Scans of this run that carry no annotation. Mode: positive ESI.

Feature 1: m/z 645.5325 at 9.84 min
95.053:4 121.072:4 262.235:14 264.253:51 265.256:11 280.250:22 281.254:5 341.199:3 355.177:6 369.191:5 387.205:42 388.210:6 500.479:21 501.482:8 502.495:61 503.498:27 504.505:5 518.491:21 519.491:5 520.506:59 521.510:24 522.512:5 583.461:4 611.430:4 625.443:3 627.521:3 642.479:17 643.455:100

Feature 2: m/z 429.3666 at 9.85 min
107.054:2 135.053:4 137.070:5 139.048:3 149.070:10 151.050:3 159.094:2 163.088:18 165.067:100 166.071:10 167.046:4 173.073:3 173.110:2 175.089:6 177.068:16 177.106:2 179.084:3 187.090:3 191.085:16 192.088:3 201.108:3 204.095:3 205.103:17 219.120:9 233.137:3 289.204:2 303.219:3 429.366:13

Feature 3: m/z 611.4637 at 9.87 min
84.995:5 91.020:5 109.070:5 145.075:5 149.074:6 282.265:5 297.193:5 353.172:6 353.201:9 355.176:14 355.213:28 356.215:7 357.195:21 357.229:14 358.230:5 359.212:13 367.178:16 369.196:31 370.198:8 513.390:56 514.393:7 553.418:5 555.400:14 608.440:15 608.669:25 609.440:79 609.674:13 611.458:100

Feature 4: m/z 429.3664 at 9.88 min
109.070:3 135.052:3 137.070:4 139.048:2 149.070:9 151.050:3 159.090:3 161.072:3 163.087:17 165.067:100 166.072:9 173.109:3 175.088:6 177.068:18 177.104:3 178.072:3 179.083:3 187.091:3 189.108:2 191.085:17 201.106:4 205.103:15 219.121:6 233.136:4 247.154:2 373.302:2 427.292:3 429.365:12

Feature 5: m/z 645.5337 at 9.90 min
121.071:3 135.090:3 256.248:2 262.237:8 263.240:2 264.254:38 265.256:8 280.250:19 281.253:4 387.204:3 500.479:12 501.483:4 502.495:47 503.498:19 504.502:3 518.490:13 519.493:5 520.506:43 521.508:18 522.513:3 567.440:2 583.467:2 627.525:2 642.475:6 643.455:100

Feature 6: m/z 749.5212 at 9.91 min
104.075:1 184.051:29 185.054:2 239.220:2 309.229:1 313.262:2 314.266:1 347.245:1 361.261:1 383.359:1 475.324:1 491.275:2 493.273:8 494.272:1 496.304:2 497.307:16 498.310:5 499.308:1 579.439:1 580.439:1 581.455:2 687.502:1 688.548:4 689.551:2 692.522:1 746.603:4 747.582:3 749.520:100

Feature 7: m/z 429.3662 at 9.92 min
107.055:5 135.053:4 137.071:5 149.071:12 159.093:3 163.087:11 165.067:100 166.071:12 173.110:3 175.088:6 176.061:3 177.068:19 177.102:4 179.084:3 187.091:3 189.109:2 191.085:19 201.106:4 205.103:15 215.123:3 219.118:8 233.135:3 247.152:2 275.184:3 289.201:2 427.207:4 427.295:4 429.366:13

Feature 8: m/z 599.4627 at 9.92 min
95.053:3 121.073:2 133.070:3 171.092:3 199.129:2 267.196:3 323.185:2 325.203:4 340.186:2 341.200:27 342.201:7 343.214:26 344.220:9 345.231:14 537.387:5 538.388:2 555.478:5 556.478:3 579.432:3 581.455:4 582.468:2 596.437:14 597.447:100 599.463:84

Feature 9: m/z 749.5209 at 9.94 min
184.051:7 185.054:1 239.218:1 309.231:1 313.262:2 314.264:1 475.324:1 493.274:7 494.276:2 495.278:1 497.305:14 498.309:5 499.312:1 746.588:1 747.553:1 749.521:100

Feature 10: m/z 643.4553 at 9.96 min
109.071:1 256.248:1 262.239:4 264.253:16 265.258:2 280.250:8 281.249:2 352.313:2 357.193:3 385.225:4 387.208:2 387.240:1 500.479:5 501.485:2 502.495:23 503.498:6 518.490:5 519.493:2 520.505:23 521.510:7 567.439:3 581.455:4 582.453:2 583.463:1 640.470:4 640.544:2 641.474:31 643.455:100

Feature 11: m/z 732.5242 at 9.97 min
135.088:3 147.090:4 184.051:3 313.263:5 314.265:4 315.271:3 321.305:5 322.307:2 325.264:4 361.266:3 383.358:8 416.309:22 417.310:7 428.367:6 429.371:2 480.308:31 481.310:8 482.304:3 610.514:3 626.514:2 668.523:35 669.526:15 670.536:4 729.518:3 729.603:6 730.542:3 730.606:5 732.524:100

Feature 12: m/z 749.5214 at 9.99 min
104.075:1 184.051:21 185.020:1 185.053:2 186.056:1 313.261:2 325.203:1 361.264:2 383.355:1 392.284:1 471.289:1 475.321:1 491.286:1 492.282:1 493.274:8 494.279:3 495.276:1 497.305:19 498.313:5 499.312:1 579.436:2 581.453:3 582.453:1 583.470:1 689.501:1 746.594:2 747.564:3 749.521:100

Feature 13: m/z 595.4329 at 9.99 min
95.052:2 105.038:1 121.071:3 145.075:2 159.093:2 173.111:2 183.095:2 205.101:2 237.056:3 321.172:1 325.202:13 326.204:2 337.167:13 337.201:4 338.170:3 339.181:26 340.186:5 341.198:12 342.203:2 343.213:14 355.215:1 579.437:3 592.405:26 592.474:5 592.674:2 593.417:25 593.679:2 595.433:100

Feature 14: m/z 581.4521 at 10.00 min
81.035:2 105.038:2 109.071:2 119.057:1 133.072:2 145.075:2 147.090:3 159.092:2 173.111:2 225.143:1 267.194:2 282.265:2 322.182:2 323.187:25 324.189:3 325.168:2 325.202:26 326.204:8 326.235:4 327.182:3 327.217:14 328.222:3 329.200:1 329.236:2 578.426:5 579.320:2 579.437:43 581.452:100

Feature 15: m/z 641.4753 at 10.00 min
108.017:16 262.237:15 264.253:66 280.249:34 325.202:11 352.310:77 353.311:14 355.178:9 381.193:20 382.199:30 383.210:22 385.228:15 387.204:16 416.312:19 500.483:21 502.493:79 518.489:30 520.505:81 521.508:13 578.422:11 579.437:15 581.459:26 582.456:13 638.450:52 638.537:37 639.461:73 639.532:19 641.474:100

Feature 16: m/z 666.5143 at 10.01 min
147.987:7 166.062:2 183.081:6 251.182:2 319.178:4 347.211:7 355.215:7 365.222:2 374.295:21 375.298:6 438.295:40 439.299:10 440.293:4 542.490:5 543.492:2 558.479:2 560.500:6 561.500:2 586.524:2 602.510:38 603.463:4 603.514:13 604.524:2 611.465:9 612.497:2 663.517:4 664.494:2 666.510:100

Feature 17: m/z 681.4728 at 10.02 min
145.077:2 203.090:2 207.078:3 293.173:3 322.302:2 337.167:52 338.170:11 353.198:3 367.268:2 369.196:2 397.190:69 398.194:21 399.203:4 422.258:3 423.264:2 425.266:2 429.219:4 454.293:2 612.499:30 613.500:11 614.514:3 621.448:15 622.452:6 623.458:4 625.448:3 678.510:11 679.509:8 681.471:100

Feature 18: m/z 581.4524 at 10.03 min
109.071:2 119.057:2 131.057:2 133.074:5 143.059:2 145.075:2 157.075:2 159.091:3 161.110:3 169.075:2 173.109:3 195.096:2 199.130:2 209.113:2 239.163:2 259.153:3 267.195:2 299.184:2 323.186:19 324.192:5 325.202:81 326.205:19 327.217:44 328.221:10 351.183:2 578.423:6 579.436:46 581.451:100

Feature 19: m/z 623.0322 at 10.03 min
84.995:4 262.238:5 289.930:4 323.187:7 331.943:8 339.181:4 341.200:4 351.951:6 353.945:7 367.179:44 368.181:8 369.195:53 370.199:9 371.209:8 373.958:4 393.964:16 413.970:12 415.965:10 455.982:18 457.979:6 475.989:17 477.984:32 540.004:82 541.005:8 558.016:29 620.462:5 621.451:10 623.033:100

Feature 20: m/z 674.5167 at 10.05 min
136.047:3 147.090:1 150.064:2 299.188:2 352.310:2 353.311:2 355.214:6 356.214:2 358.298:18 359.304:4 360.311:2 390.212:1 415.236:2 417.319:2 422.300:42 423.306:11 424.300:2 610.516:35 611.464:8 611.520:12 612.500:8 613.499:7 614.500:2 659.490:2 671.401:1 671.485:11 672.491:7 674.517:100

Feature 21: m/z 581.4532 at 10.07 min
109.069:2 131.059:2 133.073:3 147.090:2 159.092:3 183.095:2 267.194:3 323.186:10 324.191:2 325.202:100 326.205:26 327.183:2 327.216:12 328.221:2 578.429:3 579.436:24 581.452:65

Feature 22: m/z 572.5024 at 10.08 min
81.035:14 95.053:16 105.038:19 133.072:13 145.075:26 159.096:16 171.094:14 173.111:15 175.088:13 251.113:12 280.252:16 281.251:13 285.206:18 286.223:23 313.165:37 313.200:33 315.178:32 315.217:14 317.199:43 319.214:25 333.195:18 345.227:25 511.409:13 513.393:13 554.500:13 569.423:100 570.421:71 570.497:31

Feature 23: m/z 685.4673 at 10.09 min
124.016:7 133.073:7 145.075:7 339.185:35 352.308:6 367.213:7 369.196:15 386.311:6 397.187:15 398.191:10 399.208:48 400.210:19 416.310:7 417.312:6 427.275:13 429.219:26 430.224:9 431.267:7 622.453:6 623.467:21 624.481:7 625.451:20 626.442:8 682.510:19 682.603:43 683.490:100 683.602:33 685.473:81

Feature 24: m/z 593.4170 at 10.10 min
280.249:2 337.166:100 338.171:24 339.178:5 341.198:4 590.480:3 591.473:6 593.417:16

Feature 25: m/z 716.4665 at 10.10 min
97.071:1 108.016:2 121.071:1 147.092:1 175.090:1 184.051:3 299.189:1 325.264:1 352.312:8 353.312:2 365.163:2 416.312:6 417.316:2 418.309:1 424.242:1 432.219:1 458.234:1 459.243:1 460.218:20 461.224:5 462.215:5 463.236:2 486.388:1 680.492:1 713.488:2 713.545:3 714.490:5 716.465:100

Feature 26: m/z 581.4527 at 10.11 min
95.055:4 105.040:4 107.055:4 119.056:4 131.058:4 133.075:5 145.075:6 147.092:8 157.080:4 159.093:8 173.111:5 185.110:5 187.126:5 197.110:6 199.128:3 211.130:5 267.195:7 323.186:60 324.190:13 325.201:76 326.205:24 327.218:21 328.223:4 353.199:9 354.201:4 578.453:16 579.437:70 581.453:100

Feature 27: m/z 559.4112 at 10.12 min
95.053:2 105.039:3 107.055:5 109.070:2 119.055:6 121.073:4 131.057:3 133.075:7 145.075:3 147.090:5 157.075:3 159.092:7 171.094:3 173.109:5 183.096:2 185.109:3 187.127:2 199.129:2 211.129:2 275.184:3 301.166:3 301.202:6 302.276:3 303.179:3 307.189:5 556.441:3 557.450:24 559.411:100

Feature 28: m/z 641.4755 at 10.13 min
84.995:4 264.253:6 280.250:4 341.234:10 342.239:4 357.230:24 358.232:6 381.195:4 382.200:7 383.209:8 385.226:46 386.229:13 387.233:4 403.241:3 421.286:3 500.480:3 502.495:8 518.492:5 520.506:7 579.434:3 581.453:14 582.456:5 583.465:4 638.449:8 638.538:22 639.461:21 639.538:11 641.476:100

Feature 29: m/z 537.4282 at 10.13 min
105.038:34 107.054:29 119.056:30 121.072:41 131.057:27 133.074:34 135.090:24 145.075:50 147.091:64 157.077:34 159.092:59 161.108:41 169.077:25 171.094:38 173.108:55 183.095:33 185.110:35 187.126:31 197.111:46 199.126:24 211.129:84 212.132:24 213.145:24 225.145:45 227.162:49 267.196:100 268.199:30 285.208:84

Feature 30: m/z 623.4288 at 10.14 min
84.994:5 289.931:4 297.192:4 311.210:3 323.186:4 331.941:6 339.183:3 351.950:5 367.178:36 368.181:9 369.194:100 370.198:21 371.207:8 393.963:12 395.959:3 413.971:10 415.967:8 455.981:12 457.978:3 475.989:12 477.985:23 540.003:64 541.005:8 558.015:20 559.409:4 620.432:3 621.448:7 621.510:3

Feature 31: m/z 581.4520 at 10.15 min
93.038:4 107.055:4 119.056:3 121.072:3 133.074:5 135.088:3 145.075:4 147.091:5 157.076:4 159.092:4 183.094:3 211.128:3 225.145:3 267.195:4 307.191:5 323.186:24 324.190:5 325.202:92 326.205:20 327.183:6 327.218:18 329.198:3 353.198:22 354.201:8 578.435:10 578.509:3 579.437:70 581.451:100

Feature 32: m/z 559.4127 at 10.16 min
105.039:6 107.056:8 109.071:7 119.056:9 121.072:10 131.059:8 145.074:10 147.091:12 159.093:19 165.067:7 171.094:7 173.109:15 199.126:7 225.144:8 264.252:15 282.264:26 300.276:15 301.202:30 302.270:10 303.182:15 307.190:16 308.192:8 318.291:7 538.517:17 539.520:11 556.441:12 557.451:99 559.419:100

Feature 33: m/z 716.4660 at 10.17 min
108.016:8 135.091:3 165.068:5 184.052:8 274.173:3 325.263:5 333.192:6 334.199:12 334.297:3 335.204:6 352.312:26 353.316:3 368.309:3 416.313:19 417.315:5 428.366:7 432.257:3 433.268:6 460.218:37 461.225:12 462.215:15 463.232:8 569.458:10 713.500:8 713.544:10 714.483:6 714.551:8 716.466:100

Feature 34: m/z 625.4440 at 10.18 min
369.194:100 370.198:25 371.204:4 540.003:4 622.029:27 623.031:7 625.444:22

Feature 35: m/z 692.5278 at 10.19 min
121.072:1 123.086:1 124.010:1 135.088:1 137.106:1 152.042:2 161.109:1 175.124:1 177.142:3 277.202:2 374.293:16 375.296:5 376.306:2 416.312:1 437.294:1 438.296:37 439.251:2 439.299:9 440.295:3 441.291:1 449.261:1 557.484:1 628.528:32 629.529:12 630.537:4 689.533:10 690.534:7 692.527:100

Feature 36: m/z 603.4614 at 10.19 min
93.037:3 119.056:3 133.074:6 147.091:8 157.077:3 159.092:7 161.107:4 169.079:3 173.109:5 183.096:4 185.109:4 187.126:4 197.110:3 211.128:8 225.144:4 227.161:4 267.196:11 285.208:4 343.214:9 344.218:8 345.230:35 346.233:7 347.208:6 347.242:4 353.198:6 600.465:24 601.478:100 603.462:19

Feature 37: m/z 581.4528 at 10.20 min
133.074:2 307.190:8 323.187:4 325.202:100 326.206:21 327.213:4 579.435:13 581.453:43

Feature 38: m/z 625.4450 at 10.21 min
84.993:4 297.193:4 307.189:4 311.210:3 331.942:2 367.178:6 367.210:2 369.194:22 370.198:6 371.210:19 372.216:4 393.962:3 413.969:2 415.964:3 455.982:2 475.990:3 477.987:5 540.004:14 558.014:5 558.483:9 559.489:3 563.441:7 564.446:3 622.029:100 623.031:27 623.457:14 625.447:11

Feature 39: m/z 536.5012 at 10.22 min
94.033:2 250.236:6 256.247:4 262.237:100 263.241:21 264.244:2 280.249:17 281.253:4 518.490:3

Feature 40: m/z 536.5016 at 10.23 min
94.033:3 250.236:7 256.247:3 262.237:100 263.241:22 280.249:16 281.253:4 518.490:3

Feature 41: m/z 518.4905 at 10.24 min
250.236:8 256.246:4 261.166:5 262.237:100 263.241:21 264.245:3 278.197:2 280.250:19 281.252:3

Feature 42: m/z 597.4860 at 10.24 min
107.055:6 133.074:7 145.075:6 147.091:8 157.079:5 171.092:6 173.110:7 201.107:6 211.128:6 281.174:8 321.302:11 324.278:6 327.219:9 339.181:24 339.218:8 341.197:36 342.204:7 343.214:31 345.229:16 533.459:5 537.427:7 539.445:9 551.476:6 561.465:4 579.479:9 580.480:7 594.424:8 595.433:100

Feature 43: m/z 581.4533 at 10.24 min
95.052:4 107.056:4 119.057:3 121.072:9 133.074:7 135.089:3 145.075:5 147.090:4 159.092:4 161.107:5 171.094:5 175.126:4 185.110:6 201.145:4 262.238:10 323.186:46 324.193:9 325.203:91 326.206:21 327.179:6 327.217:17 328.225:5 329.199:3 329.230:4 578.424:10 578.476:4 579.436:97 581.453:100

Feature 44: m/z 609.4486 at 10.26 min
107.055:1 119.057:3 121.072:2 133.073:2 145.075:3 147.092:2 159.092:3 161.108:2 171.095:3 173.110:2 183.093:2 187.125:1 197.113:2 199.124:1 211.127:2 225.146:3 253.178:2 325.202:1 351.183:6 353.199:62 354.203:14 355.215:20 356.218:4 357.230:3 606.464:1 606.498:1 607.434:7 609.448:100

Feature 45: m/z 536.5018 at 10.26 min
94.034:5 133.074:2 250.236:8 256.248:3 262.237:100 263.241:25 264.247:3 280.249:16 281.138:3 281.252:3 282.264:4 518.487:3

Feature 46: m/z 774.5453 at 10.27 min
95.053:5 109.072:5 120.937:30 121.072:6 135.089:4 145.970:11 149.110:4 163.985:67 176.971:5 184.051:40 185.054:5 262.237:5 263.242:4 307.286:23 445.260:7 463.216:27 464.223:7 611.542:15 633.520:36 634.530:19 635.527:5 651.530:8 731.503:100 732.505:46 733.513:13 771.636:14 772.582:18 774.543:88

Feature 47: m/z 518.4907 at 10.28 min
109.073:8 131.058:8 133.071:8 145.077:8 149.071:9 157.078:7 181.061:9 233.134:15 250.239:10 259.152:9 261.166:100 262.174:12 262.238:80 263.184:7 263.241:22 264.253:10 266.239:11 274.197:10 280.209:9 280.250:18 281.253:9 341.162:10 351.000:7 500.480:9 515.350:46 515.404:27 516.356:11 516.448:8

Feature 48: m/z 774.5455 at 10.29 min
109.069:5 120.937:24 121.073:5 145.972:10 163.985:54 176.972:5 184.052:38 262.238:13 263.243:5 307.287:13 308.291:7 371.249:5 414.266:7 445.261:6 463.218:28 464.223:9 607.433:5 611.537:8 612.548:5 633.524:39 634.527:14 731.501:100 732.506:41 733.507:11 771.561:8 771.633:17 772.577:27 774.543:80

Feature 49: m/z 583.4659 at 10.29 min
95.053:3 105.038:3 107.053:3 119.056:4 133.075:4 145.076:3 147.092:3 151.087:3 159.093:3 161.107:2 181.080:4 261.164:4 323.187:5 324.192:7 325.202:39 326.206:7 327.180:6 327.218:36 328.219:10 329.197:7 329.232:7 331.176:3 524.420:3 580.442:29 580.634:4 581.451:84 581.632:3 583.467:100

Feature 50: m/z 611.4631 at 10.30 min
145.075:3 165.070:3 213.144:3 237.095:3 282.264:3 296.320:6 323.184:9 324.188:3 325.197:3 327.216:3 340.311:4 341.198:2 351.179:5 352.187:5 353.199:27 354.201:9 355.215:100 356.217:30 357.232:14 358.234:2 359.215:6 553.423:3 608.439:39 608.496:8 608.668:9 609.449:65 609.672:5 611.463:92

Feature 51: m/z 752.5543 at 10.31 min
95.054:5 105.040:5 119.055:5 121.072:7 129.026:5 133.073:7 135.088:4 147.092:4 161.108:3 203.160:13 269.213:6 294.302:12 307.286:14 311.248:4 313.261:8 330.267:5 361.263:100 362.267:28 392.284:30 393.289:6 495.290:31 496.292:8 497.304:59 498.308:16 611.537:9 612.540:7 749.522:5 750.545:4

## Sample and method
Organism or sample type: Sarcophyton glaucum
Acquired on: maXis
Method: C18 reverse phase, ESI positive, maXis
Material: soft coral tissue, dried
Latitude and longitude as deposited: 7.27 N, 134.53 E
Extract: dichloromethane-methanol (1:1)
Genotype: clade F
Dataset: Sarcophyton coral samples from Palau
